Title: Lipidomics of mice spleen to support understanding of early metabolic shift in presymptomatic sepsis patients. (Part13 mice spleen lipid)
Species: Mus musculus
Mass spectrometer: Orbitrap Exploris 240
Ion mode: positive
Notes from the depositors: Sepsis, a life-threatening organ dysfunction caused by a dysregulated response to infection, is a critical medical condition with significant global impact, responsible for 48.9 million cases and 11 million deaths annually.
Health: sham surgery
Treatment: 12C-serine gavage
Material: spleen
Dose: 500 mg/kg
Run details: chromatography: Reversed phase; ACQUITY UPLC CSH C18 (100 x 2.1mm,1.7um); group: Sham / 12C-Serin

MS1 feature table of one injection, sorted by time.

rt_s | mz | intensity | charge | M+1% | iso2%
821 | 1264.345 | 5.5e5 | - | - | -
821 | 548.504 | 5.0e5 | - | - | -
821 | 1349.237 | 4.2e5 | - | - | -
821 | 1022.380 | 3.9e5 | - | - | -
822 | 680.480 | 2.4e6 | - | - | -
822 | 1414.221 | 1.8e6 | 1 | 113 | -
822 | 1326.228 | 1.7e6 | - | - | -
822 | 1268.252 | 1.6e6 | 1 | 79 | -
822 | 1267.262 | 1.3e6 | - | - | -
822 | 1206.295 | 1.2e6 | - | - | -
822 | 1428.237 | 1.2e6 | 1 | 129 | -
822 | 1324.313 | 9.2e5 | - | - | -
822 | 1266.262 | 8.7e5 | - | - | -
822 | 1186.018 | 8.1e5 | - | - | -
822 | 1323.323 | 5.5e5 | - | - | -
822 | 1216.149 | 4.5e5 | - | - | -
822 | 1314.300 | 3.9e5 | - | - | -
823 | 633.486 | 2.4e6 | 1 | 34 | -
823 | 782.607 | 1.1e6 | 1 | 40 | -
823 | 839.701 | 4.2e5 | - | - | -
823 | 842.663 | 1.1e6 | 1 | 76 | -
823 | 577.519 | 5.5e5 | - | - | -
824 | 667.527 | 5.9e6 | 1 | 45 | 12
824 | 683.501 | 2.4e6 | - | - | -
824 | 681.484 | 1.3e6 | - | - | -
824 | 1403.302 | 5.8e5 | - | - | -
824 | 685.501 | 5.3e5 | - | - | -
824 | 686.441 | 4.3e5 | - | - | -
825 | 950.326 | 3.2e6 | 1 | 79 | -
825 | 1324.172 | 3.2e6 | 1 | 114 | -
825 | 1338.189 | 2.2e6 | 1 | 130 | -
825 | 964.338 | 1.5e6 | - | - | -
825 | 965.341 | 1.5e6 | - | - | -
825 | 1115.352 | 1.2e6 | - | - | -
825 | 979.354 | 1.2e6 | - | - | -
825 | 1042.225 | 1.1e6 | - | - | -
825 | 1319.073 | 1.1e6 | 1 | 73 | -
825 | 978.353 | 1.0e6 | - | - | -
825 | 1317.072 | 9.2e5 | - | - | -
825 | 1045.219 | 6.5e5 | - | - | -
825 | 704.619 | 4.8e5 | - | - | -
825 | 1302.338 | 4.0e5 | - | - | -
825 | 1207.295 | 1.7e6 | - | - | -
825 | 892.679 | 1.6e6 | 1 | 44 | -
825 | 764.574 | 1.0e6 | - | - | -
825 | 866.662 | 9.6e5 | - | - | -
825 | 1323.159 | 8.5e5 | - | - | -
825 | 297.082 | 6.0e5 | - | - | -
825 | 1475.190 | 5.4e5 | 1 | 127 | -
826 | 929.223 | 3.7e6 | 1 | 94 | 100
826 | 1446.159 | 3.6e6 | 1 | 139 | -
826 | 945.199 | 3.4e6 | 1 | 93 | 82
826 | 908.280 | 2.4e6 | 1 | 88 | 87
826 | 1208.283 | 2.2e6 | 1 | 109 | 93
826 | 688.612 | 1.9e6 | 1 | 42 | 34
826 | 693.565 | 1.6e6 | 1 | 43 | -
826 | 1213.271 | 5.7e5 | - | - | -
826 | 653.571 | 5.6e5 | - | - | -
826 | 1141.258 | 5.3e5 | - | - | -
826 | 339.290 | 5.2e5 | - | - | -
826 | 1267.340 | 4.4e5 | - | - | -
826 | 610.184 | 4.1e5 | - | - | -
826 | 836.219 | 4.1e5 | - | - | -
827 | 1132.274 | 5.2e6 | 1 | 99 | -
827 | 643.527 | 4.7e6 | 1 | 38 | -
827 | 1268.199 | 2.3e6 | - | - | -
827 | 664.457 | 2.0e6 | 1 | 27 | -
827 | 817.193 | 1.9e6 | 1 | 76 | 55
827 | 1024.219 | 1.8e6 | 1 | 97 | 62
827 | 1000.288 | 1.8e6 | 1 | 79 | 39
827 | 1023.219 | 1.4e6 | - | - | -
827 | 950.281 | 1.2e6 | - | - | -
827 | 951.280 | 1.2e6 | - | - | -
827 | 659.502 | 1.2e6 | 1 | 48 | -
827 | 907.246 | 8.3e5 | - | - | -
827 | 629.196 | 4.6e5 | - | - | -
827 | 1346.238 | 1.2e6 | - | - | -
827 | 848.272 | 9.5e5 | 1 | 81 | 54
827 | 1462.211 | 9.0e5 | - | - | -
827 | 764.640 | 7.2e5 | - | - | -
827 | 565.567 | 5.8e5 | - | - | -
827 | 1464.210 | 5.6e5 | - | - | -
827 | 739.552 | 5.5e5 | - | - | -
827 | 1460.214 | 5.2e5 | - | - | -
828 | 1114.324 | 1.6e6 | - | - | -
828 | 1043.225 | 1.0e6 | - | - | -
828 | 1159.181 | 5.7e5 | - | - | -
829 | 1225.327 | 8.6e5 | 1 | 72 | -
829 | 1086.283 | 7.8e5 | 1 | 102 | 95
829 | 848.719 | 4.8e5 | - | - | -
829 | 630.193 | 3.7e5 | - | - | -
829 | 1344.242 | 1.3e6 | 1 | 96 | -
829 | 1347.238 | 1.0e6 | - | - | -
829 | 628.195 | 8.0e5 | - | - | -
829 | 1100.301 | 6.7e5 | - | - | -
829 | 1374.356 | 6.5e5 | - | - | -
829 | 1358.306 | 6.2e5 | - | - | -
829 | 790.655 | 5.6e5 | - | - | -
829 | 463.130 | 4.8e5 | - | - | -
830 | 1371.164 | 2.5e6 | 1 | 89 | 89
830 | 594.582 | 2.2e6 | 1 | 30 | -
830 | 1370.162 | 1.7e6 | - | - | -
830 | 1206.323 | 1.3e6 | 1 | 101 | -
830 | 1426.226 | 1.3e6 | 1 | 113 | -
830 | 620.598 | 1.2e6 | - | - | -
830 | 1108.398 | 1.2e6 | - | - | -
830 | 1197.138 | 1.0e6 | 1 | 105 | -
830 | 868.679 | 9.4e5 | 1 | 50 | -
830 | 616.564 | 9.0e5 | - | - | -
830 | 1461.212 | 7.6e5 | - | - | -
830 | 576.572 | 7.5e5 | - | - | -
830 | 1161.186 | 5.3e5 | 1 | 70 | -
830 | 1278.222 | 5.9e6 | 1 | 113 | -
830 | 1259.105 | 3.9e6 | 1 | 59 | 49
830 | 1218.256 | 3.8e6 | 1 | 107 | 106
830 | 1143.222 | 3.5e6 | 1 | 100 | 69
830 | 1142.221 | 3.0e6 | - | - | -
830 | 1257.107 | 2.5e6 | 1 | 105 | -
830 | 1244.137 | 1.9e6 | 1 | 79 | -
830 | 1040.252 | 1.9e6 | 1 | 74 | -
830 | 1263.192 | 1.8e6 | - | - | -
830 | 1109.398 | 1.4e6 | 1 | 86 | 80
830 | 696.239 | 1.1e6 | 1 | 66 | -
830 | 950.199 | 1.0e6 | 1 | 86 | 67
830 | 1106.315 | 7.9e5 | - | - | -
830 | 1114.189 | 7.9e5 | 1 | 69 | -
830 | 1084.184 | 7.9e5 | 1 | 91 | -
830 | 1083.185 | 6.4e5 | - | - | -
830 | 1307.257 | 6.3e5 | - | - | -
830 | 1247.287 | 5.7e5 | 1 | 94 | -
830 | 751.561 | 5.6e5 | - | - | -
830 | 774.601 | 5.5e5 | - | - | -
830 | 1102.198 | 5.4e5 | - | - | -
830 | 1253.203 | 5.4e5 | 1 | 66 | -
830 | 1147.239 | 5.2e5 | - | - | -
830 | 1321.271 | 4.5e5 | - | - | -
831 | 1204.239 | 5.8e6 | 1 | 119 | 104
831 | 815.700 | 4.1e6 | 1 | 53 | 17
831 | 1159.364 | 2.6e6 | 1 | 87 | 63
831 | 1103.319 | 2.3e6 | - | - | -
831 | 1158.362 | 2.2e6 | - | - | -
831 | 1202.227 | 1.4e6 | 1 | 99 | -
831 | 1262.192 | 1.4e6 | - | - | -
831 | 1039.249 | 1.4e6 | - | - | -
831 | 1323.327 | 1.3e6 | - | - | -
831 | 1057.275 | 7.8e5 | - | - | -
831 | 792.671 | 7.3e5 | - | - | -
831 | 224.128 | 5.3e5 | - | - | -
831 | 843.667 | 5.0e5 | - | - | -
831 | 1217.239 | 3.8e5 | - | - | -
832 | 1268.263 | 5.7e6 | - | - | -
832 | 848.637 | 6.8e5 | - | - | -
832 | 1375.355 | 4.3e5 | - | - | -
832 | 482.405 | 3.9e5 | - | - | -
832 | 784.666 | 5.1e6 | 1 | 53 | 10
832 | 1444.382 | 5.1e6 | 1 | 125 | -
832 | 806.648 | 2.9e6 | 1 | 55 | -
832 | 664.587 | 2.0e6 | 1 | 40 | -
832 | 1271.259 | 1.8e6 | 1 | 58 | -
832 | 1298.342 | 1.7e6 | - | - | -
832 | 1052.208 | 1.6e6 | - | - | -
832 | 789.684 | 1.0e6 | - | - | -
832 | 669.544 | 1.0e6 | - | - | -
832 | 638.656 | 6.5e5 | - | - | -
833 | 1054.221 | 3.8e6 | 1 | 85 | 81
833 | 1286.271 | 3.4e6 | - | - | -
833 | 1068.239 | 2.3e6 | 1 | 103 | -
833 | 1053.209 | 1.8e6 | - | - | -
833 | 1071.235 | 1.4e6 | 1 | 62 | -
833 | 1211.272 | 1.1e6 | - | - | -
833 | 1322.327 | 1.0e6 | - | - | -
833 | 360.363 | 9.8e5 | - | - | -
834 | 668.595 | 5.7e6 | 1 | 56 | -
834 | 628.603 | 3.3e6 | 1 | 39 | -
834 | 1284.275 | 2.9e6 | - | - | -
834 | 1354.257 | 1.4e6 | 1 | 97 | 106
834 | 1333.222 | 1.3e6 | - | - | -
834 | 719.702 | 3.0e6 | 1 | 53 | -
834 | 1056.278 | 2.6e6 | - | - | -
834 | 1341.337 | 1.5e6 | 1 | 125 | -
834 | 1388.286 | 1.3e6 | - | - | -
835 | 1102.316 | 3.6e6 | 1 | 84 | -
835 | 1118.330 | 2.3e6 | - | - | -
835 | 1401.303 | 1.3e6 | - | - | -
836 | 1247.359 | 4.8e6 | - | - | -
836 | 1261.374 | 3.9e6 | - | - | -
836 | 1246.358 | 3.1e6 | - | - | -
836 | 1366.259 | 2.5e6 | - | - | -
836 | 305.342 | 1.9e6 | - | - | -
836 | 1235.359 | 1.8e6 | 1 | 98 | 69
836 | 1312.194 | 6.1e6 | 1 | 65 | 45
836 | 1311.195 | 4.5e6 | - | - | -
836 | 1224.194 | 4.2e6 | 3 | 135 | -
836 | 1205.327 | 3.3e6 | 1 | 114 | -
836 | 1310.195 | 3.3e6 | - | - | -
836 | 1086.322 | 3.0e6 | 1 | 84 | 80
836 | 285.010 | 2.9e6 | - | - | -
836 | 305.092 | 2.6e6 | - | - | -
836 | 1164.283 | 2.5e6 | 1 | 96 | -
836 | 308.026 | 2.2e6 | - | - | -
